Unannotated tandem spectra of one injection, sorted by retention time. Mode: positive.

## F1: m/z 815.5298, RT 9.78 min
[815.5297,999]
[184.0738,479]
[521.3093,86]
[535.2894,76]
[185.0768,26]
[522.3139,26]
[317.2103,24]
[536.2968,18]
[813.6914,11]
[637.4862,11]

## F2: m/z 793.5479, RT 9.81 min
[184.0738,999]
[337.2741,121]
[277.2171,109]
[613.4822,106]
[185.0770,68]
[793.5449,61]
[351.2538,53]
[614.4820,38]
[605.5569,38]
[146.9837,37]

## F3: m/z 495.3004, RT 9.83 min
[495.3015,999]
[184.0740,101]
[493.2210,33]
[184.8892,26]
[493.2934,24]

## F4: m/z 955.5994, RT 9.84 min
[955.5975,999]
[339.2905,284]
[353.2668,121]
[617.5107,110]
[279.2336,71]
[815.5358,48]
[340.2944,47]
[699.3521,37]
[355.2853,34]
[261.2209,33]

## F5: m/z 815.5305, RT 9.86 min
[184.0742,999]
[815.5289,618]
[521.3073,73]
[185.0766,60]
[535.2874,37]
[813.6871,23]

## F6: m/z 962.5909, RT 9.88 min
[962.5900,999]
[681.3476,81]
[683.3596,67]
[339.2884,27]
[682.3458,26]
[684.3672,19]
[799.5383,16]
[353.2681,15]
[800.5359,11]
[617.5123,10]

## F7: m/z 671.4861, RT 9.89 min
[669.4706,999]
[671.4860,944]
[388.2500,210]
[389.2492,97]
[335.2214,82]
[232.1349,73]
[668.4725,67]
[333.1988,38]
[337.2345,37]
[312.3003,34]

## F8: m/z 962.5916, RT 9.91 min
[962.5908,999]
[681.3465,91]
[683.3614,64]
[682.3497,30]
[684.3647,21]
[799.5347,20]

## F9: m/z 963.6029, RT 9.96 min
[963.6031,999]
[961.5880,503]
[736.5366,33]
[539.3236,27]
[681.3404,26]
[737.5370,20]
[683.3592,20]
[351.2531,12]
[793.5421,11]
[961.4766,11]

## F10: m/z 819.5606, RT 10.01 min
[819.5611,999]
[817.5432,120]
[523.3245,113]
[184.0739,101]
[537.3053,69]
[524.3331,30]
[633.5829,20]
[185.0784,14]
[339.2891,13]
[265.2543,10]

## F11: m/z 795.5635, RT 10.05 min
[337.2749,999]
[738.5504,438]
[184.0746,399]
[353.2695,392]
[279.2315,272]
[338.2771,265]
[615.4990,253]
[739.5535,179]
[616.5001,141]
[261.2230,106]

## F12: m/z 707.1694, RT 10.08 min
[707.1691,999]
[355.0706,65]
[357.0693,61]
[705.5267,43]
[356.0701,42]
[223.0625,37]
[299.0615,28]
[359.0279,24]
[301.0600,23]
[343.0153,23]

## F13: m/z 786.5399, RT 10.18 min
[184.0741,999]
[786.5414,566]
[185.0772,49]

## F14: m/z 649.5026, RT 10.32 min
[649.5023,999]
[647.4816,232]
[337.2365,83]
[441.2914,20]
[646.4783,18]
[393.2659,18]
[335.2168,17]
[347.1765,15]
[338.2379,14]
[313.2720,14]

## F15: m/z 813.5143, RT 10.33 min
[184.0739,999]
[813.5148,520]
[649.5012,72]
[535.2906,64]
[533.2750,59]
[185.0781,53]
[637.4780,43]
[86.0960,27]
[647.4802,22]
[650.5064,22]

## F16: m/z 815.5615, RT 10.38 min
[815.5616,999]
[184.0743,553]
[675.5211,34]
[185.0791,32]
[649.4995,30]
[633.5806,17]
[813.5160,17]
[676.5142,11]

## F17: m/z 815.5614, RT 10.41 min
[815.5602,999]
[184.0747,734]
[523.3288,40]
[185.0786,33]
[813.5131,22]
[537.3077,21]
[81.0721,20]
[563.3708,19]
[337.2808,18]
[524.3282,18]

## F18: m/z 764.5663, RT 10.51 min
[764.5673,999]
[262.2557,68]
[184.0734,35]
[570.5249,25]
[245.2278,14]
[337.2745,12]
[588.5334,11]
[482.3107,9]
[250.2543,9]
[263.2616,8]

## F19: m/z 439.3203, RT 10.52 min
[173.0223,999]
[439.3255,150]
[437.2420,103]
[95.0851,69]
[437.1976,57]
[249.1056,54]

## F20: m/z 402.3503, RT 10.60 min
[137.0600,999]
[177.0916,985]
[402.3493,633]
[138.0671,477]
[136.0525,371]
[150.0681,181]
[178.0952,132]
[163.0759,109]
[191.1066,60]
[149.0610,51]

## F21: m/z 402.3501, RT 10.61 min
[137.0602,999]
[177.0914,872]
[138.0673,479]
[402.3496,474]
[136.0524,321]
[150.0677,166]
[163.0759,112]
[178.0954,107]
[191.1066,69]
[149.0604,48]

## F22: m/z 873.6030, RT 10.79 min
[873.6030,999]
[575.4968,66]
[802.5498,41]
[117.0904,27]
[175.1314,26]
[377.1451,25]
[99.0844,24]

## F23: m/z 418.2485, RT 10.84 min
[151.0758,999]
[416.3670,272]
[150.0680,215]
[191.1072,178]
[152.0817,141]
[122.0734,44]
[153.0553,40]
[177.0922,38]
[164.0835,36]
[192.1109,32]

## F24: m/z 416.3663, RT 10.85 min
[151.0759,999]
[416.3658,286]
[150.0683,240]
[191.1077,233]
[152.0812,151]
[177.0920,71]
[123.0814,44]
[205.1239,29]
[192.1117,28]
[164.0844,27]

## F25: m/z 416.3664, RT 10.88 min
[151.0761,999]
[416.3664,253]
[150.0684,229]
[191.1076,205]
[152.0811,144]
[177.0919,51]
[123.0810,37]
[164.0839,34]
[122.0738,33]
[192.1112,25]

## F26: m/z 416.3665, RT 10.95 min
[151.0762,999]
[416.3657,302]
[150.0685,288]
[152.0812,194]
[191.1081,185]
[177.0916,116]
[123.0806,64]
[192.1124,56]
[119.0880,55]
[164.0851,37]

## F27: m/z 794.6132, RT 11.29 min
[794.6143,999]
[592.5697,28]
[792.5320,23]
[791.6086,23]
[282.2775,22]
[123.0433,21]
[184.0759,20]

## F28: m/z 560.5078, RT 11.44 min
[304.2669,999]
[305.2699,277]
[264.2728,140]
[322.2770,70]
[123.1175,54]
[306.2886,50]
[208.1711,45]
[252.2700,40]
[115.9658,38]
[123.0421,35]

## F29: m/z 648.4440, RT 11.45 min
[648.4438,999]
[389.2548,12]
[496.8345,11]
[563.3798,10]
[447.2999,10]
[467.3129,8]
[438.2908,7]
[117.0927,6]
[157.1243,6]
[621.4255,6]

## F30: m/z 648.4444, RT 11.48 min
[648.4443,999]
[438.2939,9]
[389.2517,8]
[646.5042,7]
[331.2184,6]
[409.2693,6]
[563.3813,6]
[117.0909,6]
[645.6830,6]
[621.4269,6]

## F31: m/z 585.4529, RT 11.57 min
[585.4501,999]
[306.2841,446]
[558.0156,224]
[529.3917,97]
[123.0442,84]
[237.1114,76]
[115.9632,54]

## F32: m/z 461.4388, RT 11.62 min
[461.4380,999]
[111.0457,157]
[71.0871,20]
[85.1021,15]
[112.0476,14]
[459.3378,12]
[458.3524,11]
[123.0428,9]
[167.1051,8]

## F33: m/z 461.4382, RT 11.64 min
[461.4378,999]
[111.0452,169]
[85.1017,59]
[71.0872,45]
[112.0495,18]
[459.3471,16]
[459.3074,14]
[123.0429,13]

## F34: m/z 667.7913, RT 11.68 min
[667.7913,999]
[467.3099,9]
[563.3800,8]
[312.3011,8]
[311.2934,8]
[525.3546,8]
[613.5002,7]
[665.4165,7]
[174.0712,7]

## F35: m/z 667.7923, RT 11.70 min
[667.7927,999]
[237.1120,9]
[505.3364,8]
[380.2465,8]
[563.3829,7]
[311.2971,6]
[665.4523,6]
[467.3112,6]
[447.2961,5]

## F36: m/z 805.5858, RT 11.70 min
[805.5845,999]
[639.4966,261]
[521.3101,184]
[640.5050,79]
[525.3480,76]
[803.5521,29]
[523.3212,25]
[146.9829,24]
[745.8458,21]
[522.3149,18]

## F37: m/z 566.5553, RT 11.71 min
[548.5443,999]
[284.2975,729]
[266.2884,398]
[549.5457,361]
[285.2996,181]
[302.3063,137]
[282.2809,111]
[530.5337,105]
[550.5524,104]
[109.1018,87]

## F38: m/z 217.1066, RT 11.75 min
[217.1064,999]
[133.9308,106]
[92.9052,70]
[94.9017,49]

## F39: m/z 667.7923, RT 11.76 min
[667.7923,999]
[447.2996,7]
[409.2657,6]
[621.4202,6]

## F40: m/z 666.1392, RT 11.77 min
[389.2575,999]
[621.4182,770]
[311.2957,761]
[663.4584,745]
[409.2764,739]
[525.3519,689]
[438.2919,626]
[447.2934,607]
[467.3189,382]
[554.3691,379]

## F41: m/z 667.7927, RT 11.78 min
[667.7919,999]
[438.2914,9]
[409.2749,6]
[467.3121,6]
[563.3786,5]

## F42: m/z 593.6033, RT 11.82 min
[310.3139,999]
[327.3415,238]
[309.3284,184]
[311.3138,149]
[328.3421,68]
[593.5994,63]
[312.3247,50]
[590.4434,47]
[574.5604,34]
[193.0819,30]

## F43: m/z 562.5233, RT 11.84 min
[306.2819,999]
[282.2827,384]
[324.2931,214]
[307.2843,213]
[300.2922,165]
[283.2809,77]
[559.5190,76]
[560.5250,50]
[308.2901,30]
[325.2909,29]

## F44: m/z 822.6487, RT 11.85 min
[822.6487,999]
[646.6180,49]
[685.4287,32]

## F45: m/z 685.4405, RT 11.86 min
[685.4404,999]

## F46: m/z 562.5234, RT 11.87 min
[306.2813,999]
[307.2850,244]
[324.2928,217]
[282.2808,77]
[325.2951,53]
[300.2938,34]
[308.2871,28]

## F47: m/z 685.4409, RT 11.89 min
[685.4406,999]

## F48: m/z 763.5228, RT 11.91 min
[101.0726,999]
[98.0761,57]
[551.3318,51]
[760.5295,41]

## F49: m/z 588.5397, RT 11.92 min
[308.2978,999]
[306.2821,947]
[326.3076,270]
[309.2998,239]
[324.2917,204]
[307.2841,183]
[327.3097,53]
[325.2947,45]
[310.3017,29]
[585.5048,21]

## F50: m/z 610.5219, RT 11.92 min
[610.5215,999]
[328.2630,25]
[303.2342,15]
[330.2794,12]
[306.2837,9]
[308.2956,7]
[307.2815,6]
[235.1324,6]

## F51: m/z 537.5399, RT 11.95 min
[282.2818,999]
[283.2846,214]
[299.3083,197]
[281.2974,165]
[300.3128,38]
[537.5396,31]

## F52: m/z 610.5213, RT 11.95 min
[610.5211,999]
[328.2653,26]
[306.2774,25]

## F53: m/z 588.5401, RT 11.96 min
[306.2816,999]
[308.2958,468]
[324.2929,318]
[307.2825,198]
[326.3034,85]
[309.2997,57]
[327.3108,42]
[558.0206,41]
[62.0616,39]
[586.5228,38]

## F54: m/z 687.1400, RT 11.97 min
[687.1393,999]
[685.4416,406]
[616.5056,23]
[615.4983,20]
[438.2865,10]

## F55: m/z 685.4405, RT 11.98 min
[685.4401,999]
[615.5005,281]
[616.5030,134]
[467.3116,31]
[617.5142,30]
[438.7952,21]
[447.2985,20]
[683.4328,19]
[389.2592,16]
[679.4564,14]

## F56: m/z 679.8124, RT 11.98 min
[615.4995,999]
[438.2896,288]
[438.7942,202]
[525.3499,185]
[409.7724,153]
[409.2674,151]
[380.2477,135]
[616.5004,131]
[467.3088,124]
[496.8393,122]

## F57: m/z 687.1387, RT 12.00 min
[687.1384,999]
[685.4404,212]
[616.5005,72]
[615.4995,50]
[617.5081,20]
[438.2906,9]
[409.2641,8]
[505.3371,7]
[380.2479,7]
[679.4698,7]

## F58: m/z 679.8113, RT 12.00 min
[615.4965,999]
[616.5015,281]
[438.2901,227]
[438.7910,190]
[409.2688,175]
[496.3297,163]
[447.2989,160]
[389.2536,143]
[525.8560,123]
[380.2497,120]

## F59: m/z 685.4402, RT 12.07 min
[685.4406,999]
[615.4999,177]
[438.2896,109]
[447.2984,65]
[389.2560,58]
[679.4503,52]
[467.3079,50]
[409.2662,49]
[525.3566,44]
[616.5121,42]

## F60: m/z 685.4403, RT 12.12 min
[615.4989,999]
[685.4385,943]
[616.5037,390]
[467.3109,97]
[409.2719,83]
[617.5039,80]
[438.7910,64]
[682.5148,61]
[621.4180,57]
[505.3380,54]

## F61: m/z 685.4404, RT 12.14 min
[615.4990,999]
[685.4380,759]
[616.5047,267]
[617.4988,113]
[380.2448,74]
[679.4592,66]
[467.3113,66]
[389.2462,58]
[563.3874,58]
[683.5479,43]

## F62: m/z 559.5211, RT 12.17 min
[559.5216,999]
[557.4531,65]
[123.0434,55]
[237.1097,49]

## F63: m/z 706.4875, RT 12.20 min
[706.4852,999]
[641.5153,715]
[642.5181,270]
[687.1438,150]
[686.7985,133]
[687.4765,125]
[703.4367,50]
[643.5245,40]
[90.9777,36]
[359.2570,35]

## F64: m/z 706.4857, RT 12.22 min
[706.4850,999]
[641.5142,165]
[686.8005,96]
[687.1391,88]
[687.8079,36]
[607.3885,32]
[687.4694,30]
[642.5107,29]
[703.4545,27]
[688.1422,24]

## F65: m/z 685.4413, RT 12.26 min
[685.4366,999]
[615.5038,58]
[467.3106,42]
[209.0783,39]
[438.7950,39]
[616.4968,25]
[621.4229,25]
[629.4435,25]

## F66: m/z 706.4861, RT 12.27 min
[706.4865,999]
[641.5177,34]
[467.3008,14]
[686.8040,14]
[687.1397,12]
[703.4442,9]
[447.2968,6]
[703.4877,6]
[642.5269,6]
[409.7678,6]

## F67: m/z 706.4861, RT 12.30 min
[706.4857,999]
[641.5129,12]
[438.2964,8]
[642.5246,7]
[686.8099,7]
[117.0921,6]
[467.3066,6]
[687.1369,6]
[496.3370,6]
[563.3928,6]

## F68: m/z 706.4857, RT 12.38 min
[706.4855,999]
[467.3080,7]
[679.4625,5]

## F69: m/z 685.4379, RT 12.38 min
[685.4394,999]
[683.6344,48]
[353.1565,47]

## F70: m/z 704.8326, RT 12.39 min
[679.4731,999]
[496.3306,991]
[409.2734,801]
[438.7916,694]
[447.2978,686]
[505.3399,615]
[409.7671,559]
[438.2869,543]
[389.2462,535]
[621.4225,496]

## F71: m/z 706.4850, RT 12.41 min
[706.4852,999]
[409.2735,7]
[467.3173,5]

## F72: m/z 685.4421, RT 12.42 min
[685.4374,999]
[209.0809,52]
[683.4258,44]
[101.0704,42]
[115.0740,42]
[255.1260,39]

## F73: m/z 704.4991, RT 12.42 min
[438.2911,999]
[467.3086,691]
[409.2704,537]
[525.3544,426]
[389.2567,413]
[409.7639,403]
[505.3389,398]
[496.3289,385]
[701.4187,380]
[563.3822,378]

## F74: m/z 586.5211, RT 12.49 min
[586.5193,999]
[558.0230,66]
[179.1040,36]

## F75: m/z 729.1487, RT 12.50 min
[706.1506,999]
[706.4841,960]
[706.8160,619]
[725.8336,595]
[685.4370,592]
[726.1650,578]
[707.1496,291]
[725.5060,238]
[686.4465,218]
[726.8336,142]

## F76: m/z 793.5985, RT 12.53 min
[793.5961,999]
[513.3547,124]
[706.4882,118]
[491.3716,66]
[514.3640,55]

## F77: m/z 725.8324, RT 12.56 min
[725.8333,999]
[685.4399,322]
[706.4822,216]
[706.1526,212]
[706.8174,121]
[686.4433,99]
[707.1567,64]
[591.4929,64]
[687.4423,35]
[592.5096,33]

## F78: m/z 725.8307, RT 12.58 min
[725.8318,999]
[685.4340,205]
[591.4958,180]
[686.4404,126]
[706.4836,124]
[706.1461,112]
[706.8162,60]
[592.5116,47]
[687.4499,28]
[707.1531,22]

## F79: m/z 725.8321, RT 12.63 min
[725.8306,999]
[685.4385,102]
[686.4408,39]
[706.4843,34]
[706.1567,29]
[591.4954,24]
[689.2238,11]
[496.3255,11]
[687.4332,10]
[722.2225,10]

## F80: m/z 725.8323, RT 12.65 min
[725.8327,999]
[685.4415,57]
[686.4426,34]
[438.2907,12]
[137.0587,10]
[706.1429,9]
[351.2341,9]
[722.4634,7]
[409.2678,7]
[505.3340,7]

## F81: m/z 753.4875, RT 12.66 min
[617.5133,999]
[618.5151,643]
[709.3850,336]
[710.3818,200]
[711.3868,139]
[619.5211,113]
[706.1486,81]
[433.2285,73]
[201.0556,69]
[712.3747,66]

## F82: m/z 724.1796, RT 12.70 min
[685.4353,999]
[686.4441,255]
[467.3085,221]
[409.2585,160]
[525.8528,149]
[371.2343,147]
[721.2188,141]
[679.4550,132]
[621.4236,131]
[721.4703,115]

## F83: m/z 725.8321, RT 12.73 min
[725.8315,999]
[685.4396,22]
[380.2485,8]
[686.4454,7]
[554.8827,7]
[409.2702,5]
[389.2547,5]

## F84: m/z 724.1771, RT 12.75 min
[685.4360,999]
[438.2876,289]
[686.4498,287]
[467.3112,262]
[447.2949,228]
[505.3474,165]
[181.0896,143]
[496.3366,129]
[380.2502,127]
[389.2486,127]

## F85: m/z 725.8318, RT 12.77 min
[725.8305,999]
[685.4357,19]
[686.4399,14]
[467.3050,10]
[409.2784,6]
[591.4893,6]
[351.2266,6]
[679.4611,5]
[438.2971,5]

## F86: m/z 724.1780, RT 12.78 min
[685.4380,999]
[591.4933,375]
[686.4390,329]
[496.3313,299]
[447.2939,271]
[467.8122,270]
[467.3072,232]
[389.2517,192]
[438.2854,185]
[621.4117,174]

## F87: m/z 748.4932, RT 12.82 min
[725.4952,999]
[725.8290,710]
[726.1685,478]
[726.4999,386]
[709.3781,313]
[745.5117,199]
[745.1821,173]
[617.5148,140]
[744.8344,130]
[710.3779,118]

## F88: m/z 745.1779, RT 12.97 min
[745.1777,999]
[725.8287,202]
[725.4996,154]
[726.1649,124]
[709.3802,91]
[726.4977,88]
[743.4564,39]
[742.4615,27]
[158.9626,25]
[123.0427,21]

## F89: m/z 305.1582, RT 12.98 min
[305.1580,999]
[303.1440,122]
[167.9918,55]

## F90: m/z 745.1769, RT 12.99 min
[745.1772,999]
[725.4933,145]
[726.1661,97]
[725.8333,82]
[709.3849,73]
[743.4627,38]
[726.5027,27]
[90.9770,25]
[742.4521,24]
[741.4905,21]

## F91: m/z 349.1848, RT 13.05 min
[349.1837,999]
[347.1696,126]
[293.1337,40]
[137.0536,30]

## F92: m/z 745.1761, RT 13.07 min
[745.1783,999]
[709.3853,32]
[725.4951,22]
[725.8339,22]
[463.2173,16]
[409.2684,15]
[743.4650,11]
[525.3483,10]
[554.3659,9]
[406.1921,8]

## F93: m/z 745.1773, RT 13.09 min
[745.1762,999]
[709.3826,62]
[743.4591,20]
[600.5157,16]
[216.9202,12]
[467.3091,11]
[725.5017,10]
[295.1566,9]
[726.1677,9]
[737.4947,9]

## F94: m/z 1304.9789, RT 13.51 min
[701.9613,999]
[703.9665,405]
[711.9567,264]
[683.9437,207]
[622.0229,200]
[713.9545,194]
[702.9619,157]
[704.9608,118]
[685.9506,116]
[1304.9786,95]

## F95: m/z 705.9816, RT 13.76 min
[644.0107,999]
[705.9745,276]
[602.0295,204]
[645.0126,204]
[622.0272,139]
[685.9773,82]
[112.9943,55]

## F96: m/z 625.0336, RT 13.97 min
[622.0287,999]
[623.0319,185]
[540.0062,119]
[477.9897,43]
[558.0165,35]
[393.9714,26]
[475.9945,24]
[455.9875,23]

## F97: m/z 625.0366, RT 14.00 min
[622.0289,999]
[623.0316,186]
[540.0059,119]
[477.9894,40]
[558.0164,35]
[393.9706,26]
[475.9932,24]
[455.9878,20]

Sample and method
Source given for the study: food metagenome
Mass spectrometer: maXis
Preparation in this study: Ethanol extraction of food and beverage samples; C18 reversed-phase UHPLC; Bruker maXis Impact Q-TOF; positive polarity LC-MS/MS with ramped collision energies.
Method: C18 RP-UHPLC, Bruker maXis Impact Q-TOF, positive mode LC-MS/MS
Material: food and beverage
Extract: ethanol
Data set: Global Foodomics dataset 3500
Keywords: food
